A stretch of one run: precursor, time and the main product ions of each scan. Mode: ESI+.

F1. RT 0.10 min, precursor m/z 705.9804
mz | rel_int
644.011 | 9999
705.978 | 2842
602.021 | 1363
645.026 | 778

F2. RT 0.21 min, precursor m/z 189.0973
mz | rel_int
84.960 | 9999
86.993 | 8642
68.983 | 5092
105.003 | 5014
123.014 | 1496
117.040 | 1232
99.030 | 1169
88.991 | 1152
127.024 | 1063
87.995 | 1057
96.988 | 1019
70.980 | 976
102.970 | 865
69.985 | 736
145.034 | 729
135.050 | 694
147.049 | 659
107.000 | 608
83.035 | 542
88.953 | 536
165.061 | 417
146.034 | 405
147.031 | 393
118.041 | 368
129.038 | 365
125.013 | 339
106.005 | 321

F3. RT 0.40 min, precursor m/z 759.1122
mz | rel_int
622.029 | 9999
121.064 | 3513
623.032 | 1633
138.091 | 1296
122.069 | 320

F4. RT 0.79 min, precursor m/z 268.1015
mz | rel_int
137.045 | 9999
136.062 | 6401
197.056 | 1888
138.049 | 1324
179.047 | 895
252.023 | 803
110.037 | 667
112.989 | 570
183.006 | 499
185.059 | 423

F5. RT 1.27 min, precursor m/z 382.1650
mz | rel_int
202.038 | 9999
184.028 | 9272
220.049 | 2895
283.098 | 1752
156.033 | 1106
185.031 | 734
203.043 | 657
84.960 | 640
301.103 | 478
174.045 | 401
138.023 | 328
284.100 | 312

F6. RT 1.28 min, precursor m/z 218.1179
mz | rel_int
122.058 | 9999
137.060 | 5668
156.033 | 3308
146.065 | 2978
128.054 | 2008
174.045 | 1715
138.024 | 1029
100.077 | 1001
172.006 | 884
176.976 | 848
156.011 | 817
185.986 | 790
192.052 | 781
190.015 | 686
140.071 | 555
82.064 | 505
126.050 | 474
153.998 | 456
84.958 | 447
123.057 | 447
175.022 | 424
140.958 | 397
124.992 | 366
133.927 | 356

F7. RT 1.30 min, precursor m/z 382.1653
mz | rel_int
202.039 | 9999
184.028 | 9726
220.049 | 3571
283.096 | 1566
156.033 | 1002
84.960 | 783
185.032 | 774
138.022 | 770
174.045 | 646
203.042 | 579
221.052 | 323

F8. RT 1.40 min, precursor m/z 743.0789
mz | rel_int
644.012 | 9999
122.057 | 2453
645.010 | 1351
622.031 | 457
646.014 | 403

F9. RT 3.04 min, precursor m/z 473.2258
mz | rel_int
223.071 | 9999
195.077 | 6166
116.071 | 1451
224.074 | 1311
294.144 | 1120
322.141 | 967
232.143 | 653
187.144 | 646
213.089 | 406
196.078 | 389
215.140 | 311
173.092 | 307
179.083 | 305

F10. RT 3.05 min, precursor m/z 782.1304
mz | rel_int
144.081 | 9999
622.029 | 1937
161.108 | 1916
145.085 | 1213
162.108 | 500
550.751 | 328

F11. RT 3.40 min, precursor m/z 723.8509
mz | rel_int
235.143 | 9999
263.137 | 7470
136.075 | 7114
486.231 | 2954
609.285 | 2433
169.098 | 2123
362.205 | 1750
226.117 | 1560
183.149 | 1540
486.731 | 1481
309.153 | 1391
173.090 | 1177
327.164 | 1147
723.847 | 1114
236.148 | 1106
264.140 | 1102
543.247 | 1072
440.251 | 1012
476.254 | 1005
211.144 | 994
175.119 | 990
214.116 | 967
186.124 | 945
287.132 | 859
283.130 | 836
487.228 | 720
531.283 | 720
70.064 | 709
242.113 | 705
159.078 | 693
402.245 | 690
282.177 | 686
610.292 | 686
358.169 | 675
422.233 | 656
72.080 | 652

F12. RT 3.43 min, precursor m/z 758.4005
mz | rel_int
430.227 | 9999
216.096 | 6620
431.230 | 3571
207.064 | 3447
313.149 | 2568
173.090 | 2452
295.140 | 1838
246.142 | 1748
228.132 | 1623
412.219 | 1229
329.183 | 1099
472.253 | 1099
758.401 | 1064
175.038 | 1014
217.099 | 959
229.117 | 924
247.149 | 889
587.312 | 889
543.315 | 859
373.182 | 794
101.069 | 749
413.199 | 739
315.134 | 704
181.052 | 699
331.160 | 689
333.172 | 689
105.065 | 674
641.323 | 669
432.225 | 649
343.155 | 614
316.143 | 609
238.117 | 529
188.106 | 525
287.124 | 525
171.076 | 514
285.155 | 509

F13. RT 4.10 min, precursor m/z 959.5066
mz | rel_int
430.230 | 9999
431.233 | 2420
246.145 | 1826
173.089 | 1733
313.152 | 1548
295.141 | 1540
959.508 | 1526
413.206 | 1354
543.312 | 1268
432.237 | 1203
157.093 | 1096
189.088 | 1089
228.136 | 1003
127.085 | 917
230.120 | 859
544.317 | 859
580.316 | 774
758.391 | 759
412.209 | 723
679.369 | 702
446.234 | 695
229.117 | 688
357.186 | 609
523.760 | 609
621.098 | 551

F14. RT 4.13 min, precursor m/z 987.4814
mz | rel_int
201.123 | 9999
272.170 | 9149
173.127 | 8691
987.479 | 6469
403.215 | 5781
531.269 | 4824
646.303 | 4677
314.206 | 3147
978.967 | 2839
429.230 | 2556
887.431 | 2452
273.175 | 2145
759.386 | 2114
229.119 | 1844
312.153 | 1825
530.290 | 1825
888.434 | 1481
512.271 | 1389
255.144 | 1278
330.167 | 1272
173.092 | 1247
175.118 | 1235
532.276 | 1229
760.381 | 1174
979.469 | 1131
713.345 | 1106
400.145 | 1069
644.330 | 1051
626.314 | 953
648.292 | 947
86.097 | 909
513.250 | 909
494.258 | 823
514.231 | 817
647.298 | 817
732.360 | 811

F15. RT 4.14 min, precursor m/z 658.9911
mz | rel_int
173.128 | 9999
201.124 | 3181
646.296 | 2575
86.096 | 2427
272.171 | 1971
255.140 | 1922
531.272 | 1736
505.178 | 1521
400.151 | 1082
155.115 | 1034
175.117 | 996
229.118 | 986
514.235 | 900
120.080 | 878
136.074 | 873
487.168 | 851
202.128 | 825
183.145 | 814
285.121 | 814
399.185 | 814
403.208 | 809
102.057 | 745
244.091 | 745
229.159 | 734
101.072 | 723
207.066 | 696
174.130 | 691
357.181 | 685
532.253 | 680
159.088 | 659
243.111 | 648
303.130 | 632
330.158 | 627
450.194 | 605
84.044 | 600
513.220 | 600

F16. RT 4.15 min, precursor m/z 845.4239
mz | rel_int
203.102 | 9999
234.124 | 1094
262.119 | 1065
375.202 | 1037
216.098 | 850
86.096 | 759
204.105 | 687
316.185 | 483
329.180 | 384
580.289 | 313

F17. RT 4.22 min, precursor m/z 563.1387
mz | rel_int
151.038 | 9999
179.071 | 3203
503.163 | 2793
187.108 | 2766
137.059 | 2325
485.153 | 1075
152.042 | 857
86.095 | 834
284.156 | 709
120.081 | 619
184.073 | 526
560.377 | 510
561.347 | 483
175.113 | 428
399.145 | 428
171.112 | 378
179.116 | 366
229.152 | 355
215.136 | 347
371.211 | 347
356.161 | 331
151.072 | 327
315.164 | 327
524.349 | 327
180.073 | 323
183.148 | 316
373.105 | 316
116.070 | 308
409.212 | 304
423.231 | 304

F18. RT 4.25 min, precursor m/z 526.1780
mz | rel_int
503.160 | 9999
485.152 | 5912
504.165 | 1835
486.158 | 1699
387.189 | 1206
405.195 | 915
388.191 | 769
487.155 | 696
86.097 | 682
467.147 | 619
521.172 | 598
369.177 | 594
505.158 | 587
132.101 | 580
180.100 | 454
243.135 | 451
351.161 | 406
136.074 | 392
231.167 | 367
116.070 | 353
423.201 | 349
181.046 | 346
406.205 | 342
524.283 | 332
506.163 | 329
120.083 | 325
510.229 | 318
121.083 | 301

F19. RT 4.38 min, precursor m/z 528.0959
mz | rel_int
277.047 | 9999
274.038 | 6938
283.044 | 4938
255.066 | 3718
329.032 | 1501
278.051 | 1144
311.023 | 1119
293.014 | 820
275.041 | 712
256.069 | 595
284.047 | 375

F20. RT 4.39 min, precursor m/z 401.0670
mz | rel_int
255.065 | 9999
329.034 | 4360
274.039 | 4133
311.023 | 3149
293.013 | 2649
283.043 | 2071
256.070 | 1603
330.036 | 736
312.025 | 614
294.016 | 498
347.045 | 413
199.074 | 344
301.036 | 310

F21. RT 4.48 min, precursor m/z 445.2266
mz | rel_int
216.139 | 9999
188.106 | 2678
202.123 | 2651
401.238 | 2624
217.140 | 1994
327.137 | 1363
233.085 | 1238
185.099 | 1056
177.054 | 909
216.103 | 883
178.057 | 815
207.035 | 796
189.024 | 728
342.163 | 684
402.239 | 654
154.135 | 610
145.028 | 586
326.135 | 576
184.095 | 457
203.124 | 457
189.112 | 415
343.172 | 323
328.145 | 310

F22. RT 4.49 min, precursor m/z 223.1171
mz | rel_int
202.122 | 9999
174.091 | 9643
188.106 | 2634
126.024 | 1748
170.074 | 1274
173.084 | 1137
145.088 | 918
203.126 | 889
220.078 | 840
127.031 | 794
175.096 | 676
157.084 | 601
187.098 | 598
207.034 | 594
99.013 | 588
216.140 | 581
146.096 | 568
102.055 | 516
158.097 | 480
205.055 | 480
185.099 | 471
206.057 | 457
146.063 | 454
147.067 | 451
159.069 | 441
176.982 | 431
186.090 | 431
130.067 | 425
189.111 | 366
152.005 | 359
150.973 | 349
95.057 | 307
131.073 | 307

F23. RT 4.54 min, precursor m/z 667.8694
mz | rel_int
229.154 | 9999
211.146 | 2295
230.162 | 1086
549.320 | 892
442.232 | 828
70.065 | 814
200.141 | 814
500.800 | 711
169.138 | 679
172.068 | 679
407.271 | 575
665.392 | 575
171.111 | 569
351.073 | 524
452.770 | 524
666.283 | 517
183.150 | 511
622.027 | 511
197.130 | 504
217.083 | 504
512.208 | 504
387.151 | 491
424.184 | 491

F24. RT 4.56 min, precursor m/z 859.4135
mz | rel_int
685.316 | 9999
686.319 | 3200
687.315 | 1246
323.174 | 1029
234.111 | 1021
452.218 | 816
588.267 | 788
120.084 | 587
302.148 | 548
424.224 | 532
453.213 | 532
229.099 | 497
592.311 | 477
195.043 | 461
355.165 | 434
691.397 | 426
442.195 | 422
430.240 | 406
558.266 | 406
173.095 | 394
441.195 | 386
343.134 | 382
148.078 | 378
587.264 | 367
431.280 | 359
129.101 | 355
217.132 | 355
789.392 | 343
822.353 | 343
668.288 | 339
184.111 | 335
70.069 | 319
226.119 | 316
309.092 | 316
332.159 | 316
571.226 | 316

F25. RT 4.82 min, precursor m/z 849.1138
mz | rel_int
579.059 | 9999
271.059 | 8061
597.069 | 5834
363.039 | 3923
345.029 | 3239
580.064 | 2783
598.075 | 1924
327.015 | 1874
309.009 | 1692
272.063 | 992
364.041 | 688
581.064 | 591
444.532 | 529
444.033 | 526
565.072 | 493
346.030 | 484
599.080 | 449

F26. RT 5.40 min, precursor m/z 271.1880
mz | rel_int
271.187 | 9999
97.991 | 503
93.069 | 418

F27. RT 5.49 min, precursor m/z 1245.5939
mz | rel_int
169.050 | 9999
331.104 | 3620
109.028 | 3112
439.359 | 1415
271.080 | 1285
457.368 | 1061
211.059 | 909
421.351 | 817
332.108 | 810
170.054 | 664
127.041 | 523
141.020 | 489
203.181 | 451
403.333 | 394
440.368 | 377
81.034 | 371
97.030 | 371
139.040 | 371
189.164 | 330
458.372 | 308

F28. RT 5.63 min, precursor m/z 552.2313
mz | rel_int
493.193 | 9999
511.204 | 9628
413.237 | 8383
395.227 | 7890
529.214 | 6186
431.249 | 3327
494.197 | 2646
512.207 | 2634
396.229 | 2396
414.238 | 2147
530.214 | 1616
495.198 | 1092
513.210 | 981
547.219 | 967
449.256 | 908
161.131 | 716
201.164 | 632
432.248 | 559
531.215 | 404
411.221 | 400
331.050 | 373
163.151 | 326
147.116 | 324
411.114 | 314
135.117 | 303

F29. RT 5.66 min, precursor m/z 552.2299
mz | rel_int
511.204 | 9999
413.236 | 8769
529.215 | 7319
493.194 | 6869
395.226 | 6508
512.207 | 3010
431.247 | 2588
530.217 | 2065
547.226 | 2047
494.197 | 1837
414.241 | 1765
396.229 | 1755
357.279 | 1042
432.249 | 662
531.212 | 645
513.204 | 633
495.192 | 582
449.256 | 555
548.225 | 479
215.181 | 380
161.133 | 376
411.220 | 354
107.086 | 344
135.117 | 321
417.126 | 302

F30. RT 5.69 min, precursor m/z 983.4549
mz | rel_int
885.485 | 9999
397.272 | 9301
886.487 | 5136
529.214 | 3159
887.484 | 2365
511.207 | 1846
517.221 | 1659
398.277 | 1597
547.230 | 1273
787.519 | 1193
357.279 | 1168
530.221 | 864
788.530 | 826
548.229 | 778
888.496 | 704
493.193 | 449
415.284 | 446
358.280 | 417
495.234 | 358
531.224 | 311

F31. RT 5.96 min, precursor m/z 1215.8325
mz | rel_int
823.541 | 9999
824.545 | 4941
841.552 | 2478
825.548 | 1465
842.555 | 1359
1215.833 | 1158
805.530 | 942
431.250 | 728
806.533 | 493
843.557 | 464
413.238 | 378
826.547 | 370

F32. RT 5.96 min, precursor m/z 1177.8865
mz | rel_int
357.279 | 9999
375.290 | 2462
358.283 | 2428
376.293 | 748
339.268 | 635

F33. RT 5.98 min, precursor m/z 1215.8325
mz | rel_int
823.540 | 9999
824.544 | 5366
825.547 | 1555
805.531 | 375
826.550 | 325

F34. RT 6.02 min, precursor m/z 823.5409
mz | rel_int
821.523 | 9999
429.240 | 6376
435.247 | 5165
430.246 | 4213
805.525 | 3769
820.518 | 3142
823.533 | 2663
465.251 | 2517
624.368 | 2507
624.872 | 2484
431.245 | 2234
806.525 | 2159
625.376 | 2121
447.242 | 1955
436.254 | 1589
632.355 | 1332
355.266 | 1140
413.265 | 989
373.275 | 907
625.878 | 806
819.512 | 783
466.254 | 777
633.364 | 709
432.239 | 665
433.244 | 656
337.255 | 620
448.242 | 617
632.857 | 535
449.255 | 520
787.509 | 476
467.272 | 443
309.261 | 434
356.269 | 413
626.370 | 413
357.280 | 396
617.383 | 378

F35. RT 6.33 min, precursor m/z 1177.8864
mz | rel_int
357.280 | 9999
358.283 | 4458
375.290 | 3103
785.593 | 2531
786.596 | 1433
339.269 | 1050
376.293 | 834
359.286 | 564
767.583 | 530
787.600 | 383
393.300 | 371

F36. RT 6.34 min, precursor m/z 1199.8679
mz | rel_int
415.283 | 9999
416.286 | 2629
807.575 | 1733
433.293 | 1291
808.578 | 941
417.289 | 441
434.297 | 341

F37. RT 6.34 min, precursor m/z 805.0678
mz | rel_int
415.283 | 9999
357.279 | 2330
416.286 | 2007
433.293 | 1280
358.284 | 645
608.419 | 457
608.920 | 387

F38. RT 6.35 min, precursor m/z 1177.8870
mz | rel_int
357.279 | 9999
358.283 | 5004
375.290 | 3252
785.593 | 2384
786.597 | 1334
339.269 | 1267
376.293 | 865
359.286 | 650
767.583 | 493
393.300 | 367
787.601 | 358
340.272 | 330

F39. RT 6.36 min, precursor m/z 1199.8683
mz | rel_int
415.283 | 9999
416.286 | 2678
807.575 | 1754
433.293 | 1276
413.267 | 1041
808.578 | 983
417.289 | 409
434.296 | 332

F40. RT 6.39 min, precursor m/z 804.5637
mz | rel_int
413.267 | 9999
415.282 | 5786
414.270 | 2442
357.279 | 1987
416.286 | 1041
433.293 | 697
358.282 | 511
410.258 | 337
411.265 | 337

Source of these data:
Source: Acinonyx jubatus
Acquired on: maXis
Study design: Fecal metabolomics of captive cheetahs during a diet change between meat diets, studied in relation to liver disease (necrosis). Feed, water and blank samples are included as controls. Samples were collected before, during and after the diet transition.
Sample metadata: health: unhealthy; material: feces; method: C18 positive ESI maXis; time: Day 2
Data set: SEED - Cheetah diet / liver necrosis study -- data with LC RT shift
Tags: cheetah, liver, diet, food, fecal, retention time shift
